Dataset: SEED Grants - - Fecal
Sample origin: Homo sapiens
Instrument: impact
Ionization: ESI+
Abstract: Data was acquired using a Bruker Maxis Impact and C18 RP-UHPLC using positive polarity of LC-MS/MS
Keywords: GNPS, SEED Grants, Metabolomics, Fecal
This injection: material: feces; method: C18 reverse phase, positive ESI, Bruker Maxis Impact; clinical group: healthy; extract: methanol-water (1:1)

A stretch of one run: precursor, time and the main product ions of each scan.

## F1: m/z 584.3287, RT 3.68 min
87.0401 13
89.0556 59
111.0386 14
131.0641 8
133.0796 100
134.0828 8
137.0534 8
151.0894 7
155.0632 19
175.0882 7
177.1040 38
195.1137 14
199.0873 11
221.1277 6
239.1375 16
243.1115 15
283.1617 13
287.1355 16
327.1862 9
331.1593 13
371.2100 7
375.1828 9

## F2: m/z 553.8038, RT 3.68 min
87.0401 17
89.0556 68
95.0446 9
99.0396 8
111.0387 20
113.0542 9
131.0639 8
133.0797 100
134.0831 8
137.0532 14
151.0895 8
155.0631 25
175.0884 8
177.1038 32
195.1136 14
199.0873 17
239.1378 13
243.1111 16
283.1620 9
287.1355 14
327.1865 6
331.1596 9

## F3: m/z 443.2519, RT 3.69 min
87.0400 7
89.0557 21
99.0398 7
108.0755 10
111.0390 6
121.0592 15
133.0797 20
150.0844 7
155.0633 6
168.0943 37
169.0962 6
177.0999 9
180.0936 7
194.0960 33
195.1024 19
233.0671 42
234.0714 6
297.1467 7
315.1554 72
316.1577 21
440.2336 100
441.2368 52

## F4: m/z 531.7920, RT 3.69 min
87.0401 24
89.0559 76
95.0439 7
99.0395 7
111.0388 18
113.0541 8
131.0647 10
133.0797 100
134.0832 10
137.0531 11
151.0901 13
155.0634 19
175.0887 9
177.1039 34
180.0934 13
195.1134 15
199.0871 9
239.1379 14
243.1110 10
283.1614 9
287.1371 9
331.1600 7

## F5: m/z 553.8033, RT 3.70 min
87.0400 18
89.0556 72
95.0446 7
99.0396 7
111.0387 18
113.0541 9
131.0638 7
133.0796 100
134.0833 8
137.0533 12
151.0890 8
155.0631 21
175.0887 6
177.1037 34
195.1136 15
199.0870 14
239.1376 14
243.1114 13
283.1619 9
287.1351 12
327.1856 7
331.1594 8

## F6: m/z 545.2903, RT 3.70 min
87.0400 22
89.0555 79
95.0446 8
99.0393 8
111.0387 21
113.0544 10
131.0644 9
133.0795 100
134.0832 8
137.0533 13
155.0630 26
164.0629 12
177.1037 29
181.0410 35
182.0728 19
185.0719 8
195.1137 10
199.0869 12
239.1375 9
243.1108 12
287.1355 10
542.2509 7

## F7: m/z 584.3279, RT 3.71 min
87.0400 14
89.0555 58
95.0447 7
111.0387 15
113.0541 7
131.0640 8
133.0796 100
134.0829 7
137.0532 11
151.0895 8
155.0632 21
175.0884 9
177.1039 37
195.1135 15
199.0873 16
239.1377 15
243.1112 15
283.1617 11
287.1355 16
327.1859 7
331.1595 12
375.1843 8

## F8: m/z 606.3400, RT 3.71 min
87.0400 13
89.0556 58
111.0388 12
131.0641 7
133.0796 100
134.0830 8
137.0532 8
155.0631 18
175.0883 7
177.1039 38
195.1134 14
199.0869 10
221.1279 7
239.1375 18
243.1111 14
283.1618 14
287.1356 15
327.1858 10
331.1595 12
371.2099 8
375.1831 9
419.2072 7

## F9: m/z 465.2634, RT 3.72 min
69.0311 9
87.0399 36
89.0555 89
99.0393 31
111.0388 27
122.0596 22
125.0534 8
129.0478 12
131.0633 12
133.0795 100
134.0831 10
144.0712 18
155.0631 29
156.0678 8
166.0822 11
168.0942 13
173.0733 10
175.0882 9
177.1035 38
337.2147 12
462.2924 47
463.2948 13

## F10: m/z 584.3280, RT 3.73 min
87.0400 15
89.0555 63
95.0447 7
111.0388 15
113.0543 8
131.0638 8
133.0795 100
134.0830 7
137.0532 10
151.0895 8
155.0631 19
175.0883 8
177.1038 36
195.1133 14
199.0870 14
239.1375 14
243.1110 15
283.1617 10
287.1351 14
327.1855 7
331.1594 10
375.1827 7

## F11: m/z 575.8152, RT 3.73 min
87.0399 16
89.0555 64
95.0445 7
111.0385 15
113.0541 9
131.0637 7
133.0794 100
134.0828 8
137.0528 11
151.0892 8
155.0629 19
175.0880 7
177.1038 34
195.1135 14
199.0869 13
239.1372 12
243.1114 13
283.1615 9
287.1349 12
327.1854 7
331.1592 8
375.1828 6

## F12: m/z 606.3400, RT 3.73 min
87.0400 13
89.0554 57
111.0386 11
113.0544 6
131.0636 7
133.0794 100
134.0828 7
137.0529 8
155.0631 18
175.0880 8
177.1037 37
195.1133 12
199.0873 10
221.1282 7
239.1376 15
243.1107 13
283.1611 13
287.1348 13
327.1858 9
331.1588 10
371.2099 7
375.1826 8

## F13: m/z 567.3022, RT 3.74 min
87.0399 19
89.0555 75
95.0447 8
99.0393 7
111.0384 18
113.0540 8
131.0642 8
133.0794 100
134.0829 9
137.0528 13
155.0631 22
175.0877 6
177.1037 32
195.1132 10
199.0869 11
239.1373 9
243.1108 11
283.1617 6
287.1353 10
331.1585 7
564.2625 8
564.7646 5

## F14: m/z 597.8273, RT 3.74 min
87.0401 14
89.0555 61
95.0449 7
111.0387 16
113.0544 7
131.0639 7
133.0795 100
134.0833 8
137.0529 11
151.0893 6
155.0630 21
175.0882 7
177.1039 37
195.1135 13
199.0869 13
239.1373 13
243.1109 12
283.1616 11
287.1350 14
327.1862 7
331.1591 11
375.1830 8

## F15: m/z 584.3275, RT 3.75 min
87.0398 16
89.0554 64
111.0384 13
113.0541 8
131.0637 9
133.0794 100
134.0830 8
137.0530 9
151.0892 7
155.0629 16
175.0881 7
177.1034 35
195.1133 14
199.0867 10
239.1370 13
243.1106 12
283.1615 10
287.1346 11
327.1852 8
331.1591 8
371.2090 7
375.1832 6

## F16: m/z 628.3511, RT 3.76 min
87.0399 13
89.0554 55
111.0385 10
131.0639 8
133.0794 100
134.0826 8
137.0529 7
155.0628 15
177.1035 40
195.1134 12
199.0869 9
221.1273 8
239.1372 16
243.1106 12
283.1613 14
287.1354 14
327.1857 10
331.1586 11
371.2093 8
375.1828 10
415.2330 7
419.2067 7

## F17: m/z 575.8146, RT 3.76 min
87.0398 17
89.0553 67
95.0441 6
111.0386 12
113.0540 6
131.0640 7
133.0793 100
134.0826 7
137.0531 9
151.0897 6
155.0627 18
175.0880 6
177.1033 34
195.1129 12
199.0867 9
239.1371 13
243.1105 10
283.1614 11
287.1344 8
327.1859 7
331.1584 6
371.2096 6

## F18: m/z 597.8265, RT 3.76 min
87.0399 14
89.0554 61
95.0447 7
111.0386 14
113.0540 7
131.0638 9
133.0793 100
134.0828 8
137.0530 11
151.0889 6
155.0628 19
175.0880 8
177.1035 34
195.1131 13
199.0867 14
239.1371 13
243.1107 13
283.1613 10
287.1349 12
327.1849 7
331.1585 10
375.1825 6

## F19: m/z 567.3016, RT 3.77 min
87.0398 21
89.0554 79
95.0446 7
99.0396 6
111.0381 13
113.0540 9
131.0638 8
133.0794 100
134.0827 7
137.0524 11
155.0626 18
175.0885 6
177.1034 31
180.0931 6
195.1127 8
199.0863 7
239.1373 8
243.1107 7
283.1603 7
287.1353 8
331.1553 6
564.2621 8

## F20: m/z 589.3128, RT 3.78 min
87.0397 17
89.0552 70
95.0445 7
99.0391 6
111.0385 14
113.0539 8
131.0636 8
133.0792 100
134.0828 8
137.0527 11
155.0627 17
175.0877 7
177.1033 31
195.1127 9
199.0863 10
239.1374 8
243.1104 10
283.1610 6
287.1342 10
331.1576 7
586.2734 8
586.7759 5

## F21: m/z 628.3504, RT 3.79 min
87.0397 13
89.0553 55
111.0385 11
113.0541 6
131.0634 8
133.0791 100
134.0827 7
137.0528 10
155.0627 17
175.0876 9
177.1032 38
195.1128 12
199.0864 12
221.1272 6
239.1369 13
243.1102 13
283.1607 11
287.1345 13
327.1845 8
331.1582 11
371.2087 7
375.1820 8

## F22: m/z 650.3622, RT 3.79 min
87.0398 11
89.0553 53
111.0383 9
131.0635 7
133.0791 100
134.0826 8
137.0528 7
155.0625 14
175.0879 7
177.1032 41
195.1128 10
199.0862 7
221.1273 8
239.1367 15
243.1100 10
283.1604 14
287.1342 12
327.1846 11
331.1582 11
371.2087 8
375.1822 9
415.2328 7

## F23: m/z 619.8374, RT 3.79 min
87.0398 14
89.0552 59
95.0443 7
111.0384 12
113.0537 7
131.0637 8
133.0791 100
134.0828 8
137.0526 11
155.0626 19
175.0876 8
177.1033 37
195.1129 12
199.0865 13
221.1270 6
239.1369 13
243.1103 12
283.1605 10
287.1340 12
327.1852 7
331.1586 10
375.1817 8

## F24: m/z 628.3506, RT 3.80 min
87.0397 13
89.0553 58
111.0385 11
113.0538 7
131.0636 8
133.0792 100
134.0825 8
137.0529 9
155.0625 16
175.0877 7
177.1031 38
195.1129 11
199.0865 12
221.1273 7
239.1369 13
243.1104 12
283.1609 11
287.1345 13
327.1846 8
331.1584 10
371.2089 6
375.1825 8

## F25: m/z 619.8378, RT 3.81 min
87.0397 14
89.0553 61
111.0383 11
113.0540 8
131.0635 7
133.0792 100
134.0825 7
137.0527 9
155.0627 16
175.0877 7
177.1034 37
195.1129 12
199.0863 12
221.1272 6
239.1371 13
243.1106 12
283.1608 10
287.1347 11
327.1849 7
331.1586 9
371.2095 6
375.1814 7

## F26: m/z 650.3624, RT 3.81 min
87.0399 12
89.0553 53
111.0380 9
131.0634 8
133.0792 100
134.0826 8
137.0523 7
155.0626 15
175.0877 8
177.1033 41
195.1133 10
199.0864 9
221.1269 8
239.1366 14
243.1106 12
283.1610 13
287.1345 12
327.1843 10
331.1581 10
371.2090 8
375.1823 8
419.2060 6

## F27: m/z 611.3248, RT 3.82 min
87.0397 17
89.0553 69
95.0443 7
99.0391 6
111.0385 14
113.0541 9
131.0638 8
133.0793 100
134.0828 8
137.0529 12
155.0626 16
175.0874 6
177.1033 33
195.1129 8
199.0864 10
239.1371 8
243.1099 9
283.1611 7
287.1343 9
331.1586 7
608.2860 10
608.7879 6

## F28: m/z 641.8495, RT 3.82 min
87.0400 13
89.0552 54
111.0381 11
113.0537 6
131.0636 7
133.0792 100
134.0825 8
137.0528 9
155.0624 18
175.0878 8
177.1030 38
195.1127 10
199.0863 11
221.1272 7
239.1369 12
243.1096 10
283.1606 11
287.1344 12
327.1848 7
331.1579 10
371.2089 6
375.1819 8

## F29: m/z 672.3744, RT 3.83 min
87.0396 12
89.0553 57
111.0385 9
131.0637 8
133.0792 100
134.0826 8
137.0526 7
155.0624 13
175.0879 7
177.1032 44
195.1131 9
221.1273 8
239.1368 14
243.1105 9
283.1609 14
287.1345 11
327.1846 11
331.1581 9
371.2090 9
375.1823 9
419.2057 7
670.3719 8

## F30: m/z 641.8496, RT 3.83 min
87.0398 13
89.0553 57
95.0444 6
111.0386 11
113.0538 8
131.0636 7
133.0792 100
134.0826 8
137.0527 11
155.0628 17
175.0877 8
177.1032 37
195.1128 10
199.0865 12
221.1272 6
239.1373 12
243.1107 11
283.1608 10
287.1344 11
327.1848 8
331.1588 9
375.1821 7
